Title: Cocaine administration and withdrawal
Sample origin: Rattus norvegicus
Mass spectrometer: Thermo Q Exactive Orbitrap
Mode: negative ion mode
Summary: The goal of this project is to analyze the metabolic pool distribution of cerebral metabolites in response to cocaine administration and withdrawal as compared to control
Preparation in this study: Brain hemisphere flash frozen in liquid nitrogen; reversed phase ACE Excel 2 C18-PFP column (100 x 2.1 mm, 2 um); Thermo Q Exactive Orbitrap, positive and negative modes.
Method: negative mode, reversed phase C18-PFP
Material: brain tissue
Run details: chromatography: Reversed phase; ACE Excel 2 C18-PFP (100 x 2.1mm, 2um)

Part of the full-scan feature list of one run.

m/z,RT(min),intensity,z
898.3,5.28,1.9e4,-
647.7,5.28,1.8e4,-
393.1,5.28,1.7e4,-
478.2,5.28,1.5e4,-
926.4,5.28,1.2e4,-
745.1,5.28,1.0e4,-
456.4,5.28,9.9e3,-
190.3,5.28,9.0e3,-
736.5,5.28,7.3e3,-
196.3,5.28,5.7e3,-
606.6,5.29,3.1e4,-
682.1,5.29,2.2e4,-
811.7,5.29,2.1e4,1
722.8,5.29,1.9e4,-
469.2,5.29,9.2e3,-
743.2,5.29,9.2e3,-
973.9,5.29,8.2e3,-
927.0,5.29,8.0e3,-
187.1,5.29,7.9e3,-
421.3,5.30,3.7e4,1
470.2,5.30,3.2e4,-
615.2,5.30,2.3e4,-
848.9,5.30,2.0e4,-
904.3,5.30,2.0e4,-
923.2,5.30,1.8e4,-
471.2,5.30,1.6e4,-
760.5,5.30,1.2e4,-
698.7,5.30,1.1e4,-
969.3,5.30,9.0e3,-
700.2,5.30,8.6e3,-
467.6,5.30,7.3e3,-
699.4,5.30,6.9e3,-
611.0,5.30,6.7e3,-
847.5,5.30,6.4e3,-
478.6,5.30,3.0e4,-
833.7,5.30,2.0e4,-
499.3,5.30,1.4e4,-
946.3,5.30,1.2e4,-
480.5,5.30,1.2e4,-
679.3,5.30,9.6e3,-
159.0,5.30,6.3e3,-
481.4,5.31,3.3e4,1
912.3,5.31,3.1e4,-
646.4,5.31,2.9e4,-
274.1,5.31,2.6e4,-
883.0,5.31,2.1e4,-
523.3,5.31,2.0e4,-
919.4,5.31,1.5e4,-
459.4,5.31,1.4e4,-
627.2,5.31,1.3e4,-
963.3,5.31,1.2e4,-
711.4,5.31,1.1e4,-
892.3,5.31,7.0e3,-
657.9,5.32,3.8e4,-
864.6,5.32,3.3e4,-
559.6,5.32,3.2e4,-
340.8,5.32,3.1e4,-
651.1,5.32,3.0e4,-
915.9,5.32,2.8e4,-
906.4,5.32,2.5e4,-
371.4,5.32,2.5e4,-
610.3,5.32,2.3e4,1
231.0,5.32,2.2e4,-
497.5,5.32,2.2e4,-
85.0,5.32,2.2e4,-
295.2,5.32,2.2e4,-
427.3,5.32,2.1e4,-
519.4,5.32,2.0e4,-
171.2,5.32,2.0e4,-
376.1,5.32,1.9e4,-
729.1,5.32,1.8e4,-
884.5,5.32,1.8e4,-
95.0,5.32,1.7e4,-
949.8,5.32,1.7e4,-
487.4,5.32,1.6e4,-
576.5,5.32,1.5e4,-
433.3,5.32,1.1e4,-
747.0,5.32,1.0e4,-
935.3,5.32,9.6e3,-
781.7,5.32,9.6e3,-
867.3,5.32,8.8e3,-
137.0,5.32,7.8e3,-
636.4,5.32,3.2e4,1
673.6,5.32,3.1e4,-
951.9,5.32,2.9e4,-
809.2,5.32,2.5e4,-
684.1,5.32,2.1e4,-
791.2,5.32,1.6e4,-
987.1,5.32,1.5e4,-
666.1,5.32,9.4e3,-
780.2,5.32,8.6e3,-
386.4,5.33,3.5e4,-
441.3,5.33,2.2e4,-
913.5,5.33,2.0e4,-
716.4,5.33,1.8e4,-
417.6,5.33,1.8e4,-
653.3,5.33,1.8e4,-
921.7,5.33,1.6e4,-
695.1,5.33,1.6e4,-
540.4,5.33,7.3e3,-
584.4,5.34,3.8e4,-
648.0,5.34,3.2e4,-
221.2,5.34,3.1e4,-
717.3,5.34,2.5e4,-
613.4,5.34,2.5e4,-
718.6,5.34,2.0e4,-
689.2,5.34,1.8e4,-
825.4,5.34,1.7e4,-
414.2,5.34,8.9e3,-
409.2,5.35,3.6e4,-
677.2,5.35,3.4e4,-
446.6,5.35,3.2e4,-
129.1,5.35,3.2e4,-
917.1,5.35,2.8e4,-
655.5,5.35,2.4e4,-
389.3,5.35,2.4e4,-
342.8,5.35,2.4e4,-
687.6,5.35,2.1e4,-
457.3,5.35,2.0e4,-
532.2,5.35,2.0e4,-
905.2,5.35,1.9e4,-
654.2,5.35,1.8e4,-
270.4,5.35,1.8e4,-
882.0,5.35,1.5e4,-
846.5,5.35,1.5e4,-
113.0,5.35,1.3e4,-
948.8,5.35,1.2e4,-
476.5,5.35,7.2e3,-
467.2,5.35,5.7e3,-
945.4,5.35,2.7e4,-
860.3,5.35,2.5e4,-
289.2,5.35,2.3e4,-
998.4,5.35,2.1e4,-
447.4,5.35,1.7e4,-
503.0,5.35,1.5e4,-
220.2,5.35,1.4e4,-
472.3,5.35,8.9e3,-
271.3,5.36,3.6e4,-
353.4,5.36,2.4e4,-
812.5,5.36,1.4e4,-
840.9,5.36,9.2e3,-
903.1,5.36,3.9e4,-
859.8,5.36,2.1e4,-
93.1,5.36,1.5e4,-
145.0,5.36,1.1e4,-
642.6,5.36,1.0e4,-
795.8,5.36,9.8e3,-
939.4,5.37,3.1e4,-
944.2,5.37,2.5e4,-
738.5,5.37,2.2e4,-
350.2,5.37,2.0e4,-
183.1,5.37,1.1e4,-
959.2,5.37,1.0e4,-
894.7,5.37,1.0e4,-
361.1,5.38,3.8e4,-
287.0,5.38,3.3e4,-
906.4,5.38,2.9e4,1
394.4,5.38,2.8e4,-
916.3,5.38,2.6e4,-
363.4,5.38,2.6e4,-
897.1,5.38,2.5e4,-
115.0,5.38,2.4e4,-
966.1,5.38,2.3e4,1
415.1,5.38,2.2e4,-
758.3,5.38,2.1e4,-
223.2,5.38,2.0e4,-
757.0,5.38,1.8e4,-
173.1,5.38,1.8e4,-
754.7,5.38,1.7e4,-
230.3,5.38,1.5e4,-
369.6,5.38,1.4e4,-
203.2,5.38,1.3e4,-
469.3,5.38,1.3e4,-
633.1,5.38,3.5e4,-
849.5,5.38,3.1e4,-
388.6,5.38,2.7e4,-
376.9,5.38,2.6e4,-
986.9,5.38,2.4e4,-
870.6,5.38,2.1e4,1
847.6,5.38,2.1e4,-
89.0,5.38,1.8e4,-
364.1,5.38,1.8e4,-
369.0,5.38,1.7e4,-
822.1,5.38,1.6e4,-
250.2,5.38,1.5e4,-
151.0,5.38,1.5e4,-
275.3,5.38,1.2e4,-
433.5,5.38,9.3e3,-
163.2,5.38,8.8e3,-
373.2,5.38,8.8e3,-
166.2,5.38,6.4e3,-
462.3,5.38,6.4e3,-
484.4,5.39,3.4e4,-
834.6,5.39,3.2e4,-
938.4,5.39,3.1e4,-
439.2,5.39,2.9e4,-
321.3,5.39,2.5e4,-
475.5,5.39,2.4e4,-
885.6,5.39,2.1e4,-
518.5,5.39,1.9e4,-
670.5,5.39,1.9e4,-
926.6,5.39,1.9e4,-
570.5,5.39,1.7e4,-
725.1,5.39,1.7e4,-
404.4,5.39,1.6e4,-
535.2,5.39,1.5e4,-
395.0,5.39,1.5e4,-
572.7,5.39,1.4e4,-
441.1,5.39,1.4e4,-
667.6,5.39,1.3e4,-
706.8,5.39,1.2e4,-
463.6,5.39,9.4e3,-
679.4,5.39,6.5e3,-
725.8,5.40,2.4e4,-
683.5,5.40,2.2e4,-
425.2,5.40,1.9e4,-
714.3,5.40,1.5e4,-
880.3,5.40,1.2e4,-
865.4,5.40,1.1e4,-
920.2,5.40,1.1e4,-
368.4,5.40,1.0e4,-
85.1,5.40,1.0e4,-
691.1,5.40,9.3e3,-
547.3,5.40,3.5e4,-
422.9,5.40,2.6e4,-
397.0,5.40,2.2e4,-
121.1,5.40,1.7e4,-
827.9,5.40,1.7e4,-
859.5,5.40,1.7e4,-
692.8,5.40,1.6e4,-
101.1,5.40,1.2e4,-
417.3,5.40,1.2e4,-
610.6,5.41,3.6e4,-
596.7,5.41,3.4e4,-
928.3,5.41,2.2e4,-
925.5,5.41,1.9e4,-
435.4,5.41,1.4e4,-
873.0,5.41,1.4e4,-
392.8,5.41,1.1e4,-
413.1,5.42,3.5e4,-
657.0,5.42,2.4e4,-
879.4,5.42,1.8e4,-
924.1,5.42,1.3e4,-
600.2,5.42,1.1e4,-
159.1,5.42,9.5e3,-
518.2,5.42,3.8e4,-
317.4,5.42,3.3e4,-
937.8,5.42,2.7e4,-
319.4,5.42,2.4e4,-
955.1,5.42,1.7e4,-
483.5,5.42,1.7e4,-
899.2,5.42,1.7e4,-
423.5,5.42,1.5e4,-
772.9,5.42,9.1e3,-
585.1,5.43,3.3e4,-
905.2,5.43,3.1e4,-
650.6,5.43,2.9e4,-
791.6,5.43,2.9e4,-
832.6,5.43,2.8e4,-
716.4,5.43,2.7e4,-
416.8,5.43,2.4e4,-
129.0,5.43,2.1e4,-
299.3,5.43,2.0e4,-
937.2,5.43,2.0e4,-
478.4,5.43,1.7e4,-
734.6,5.43,1.7e4,-
664.2,5.43,1.6e4,-
641.5,5.43,1.6e4,-
837.6,5.43,1.5e4,-
348.2,5.43,9.5e3,-
131.1,5.43,8.3e3,-
309.4,5.43,3.3e4,-
637.0,5.43,3.2e4,-
789.4,5.43,3.1e4,-
858.6,5.43,3.0e4,-
971.1,5.43,2.9e4,-
674.7,5.43,2.9e4,-
115.0,5.43,2.7e4,-
213.2,5.43,2.6e4,-
973.1,5.43,2.4e4,-
835.3,5.43,2.2e4,-
964.6,5.43,2.2e4,-
815.8,5.43,2.0e4,-
377.1,5.43,1.9e4,-
796.7,5.43,1.8e4,-
974.5,5.43,1.7e4,-
419.4,5.43,1.6e4,-
774.6,5.43,1.4e4,-
773.7,5.43,1.2e4,-
643.5,5.43,9.7e3,-
991.7,5.43,8.0e3,-
979.8,5.44,3.3e4,-
589.0,5.44,2.3e4,-
184.1,5.44,2.3e4,-
699.5,5.44,2.2e4,-
652.2,5.44,1.5e4,-
731.6,5.44,1.4e4,-
868.6,5.44,1.3e4,-
359.3,5.45,3.8e4,-
396.3,5.45,2.3e4,-
314.5,5.45,2.0e4,-
403.4,5.45,3.3e4,-
415.1,5.45,2.9e4,-
95.0,5.45,2.2e4,-
720.3,5.45,1.6e4,-
618.3,5.45,1.4e4,-
558.4,5.46,3.0e4,-
443.4,5.46,3.0e4,-
675.8,5.46,2.8e4,-
409.5,5.46,2.6e4,-
87.0,5.46,2.4e4,-
424.4,5.46,1.9e4,-
469.4,5.46,1.9e4,-
990.9,5.46,1.4e4,-
93.1,5.46,1.3e4,-
341.3,5.46,1.1e4,-
389.2,5.47,3.6e4,-
171.2,5.47,3.4e4,-
728.8,5.47,3.2e4,-
383.4,5.47,2.9e4,-
631.8,5.47,2.7e4,-
378.4,5.47,2.6e4,-
665.3,5.47,2.3e4,-
410.4,5.47,2.3e4,-
756.9,5.47,2.0e4,-
581.8,5.47,2.0e4,-
449.1,5.47,2.0e4,-
920.2,5.47,2.0e4,-
431.3,5.47,1.8e4,-
820.3,5.47,1.8e4,-
577.1,5.47,1.6e4,-
824.3,5.47,1.6e4,-
465.5,5.47,1.3e4,-
691.3,5.47,1.3e4,-
457.3,5.47,1.2e4,-
703.2,5.47,1.1e4,-
363.4,5.47,9.9e3,-
669.3,5.47,9.9e3,-
397.2,5.47,9.6e3,-
183.2,5.47,9.2e3,-
733.7,5.47,8.6e3,-
602.5,5.48,3.6e4,-
656.9,5.48,2.4e4,-
335.3,5.48,2.0e4,-
690.7,5.48,2.0e4,-
885.4,5.48,1.7e4,-
997.3,5.48,1.4e4,-
548.5,5.48,1.3e4,-
951.6,5.48,1.1e4,-
996.5,5.48,9.6e3,-
654.4,5.48,8.5e3,-
929.0,5.48,2.7e4,-
347.5,5.48,2.6e4,-
505.4,5.48,2.6e4,-
924.4,5.48,2.5e4,-
894.6,5.48,1.4e4,-
677.2,5.48,1.2e4,-
908.5,5.48,9.9e3,-
547.2,5.48,8.1e3,-
790.5,5.49,3.3e4,-
550.2,5.49,3.2e4,-
897.8,5.49,3.0e4,-
427.2,5.49,2.9e4,-
343.2,5.49,2.5e4,-
939.3,5.49,2.2e4,-
367.3,5.49,2.0e4,1
113.0,5.49,1.9e4,-
754.6,5.49,1.6e4,-
983.4,5.49,1.6e4,-
799.1,5.49,1.6e4,-
951.0,5.49,1.3e4,-
985.0,5.49,9.8e3,-
187.1,5.49,9.7e3,-
593.3,5.49,9.1e3,-
520.5,5.49,7.6e3,-
301.4,5.49,2.8e4,-
299.4,5.49,2.6e4,-
906.4,5.49,2.5e4,-
683.1,5.49,1.9e4,-
963.3,5.49,1.5e4,-
922.7,5.49,1.2e4,-
404.4,5.49,9.7e3,-
159.0,5.49,7.7e3,-
622.3,5.49,6.8e3,-
856.3,5.50,2.8e4,-
918.2,5.50,2.2e4,-
882.3,5.50,1.8e4,-
969.6,5.50,1.1e4,-
313.6,5.50,1.0e4,-
512.4,5.50,1.0e4,-
955.4,5.50,9.9e3,-
805.8,5.50,7.0e3,-
861.2,5.51,3.8e4,-
864.3,5.51,3.4e4,-
903.3,5.51,3.0e4,-
980.7,5.51,2.3e4,-
957.6,5.51,1.5e4,-
828.5,5.51,1.1e4,-
745.8,5.51,1.0e4,-
947.5,5.51,9.3e3,-
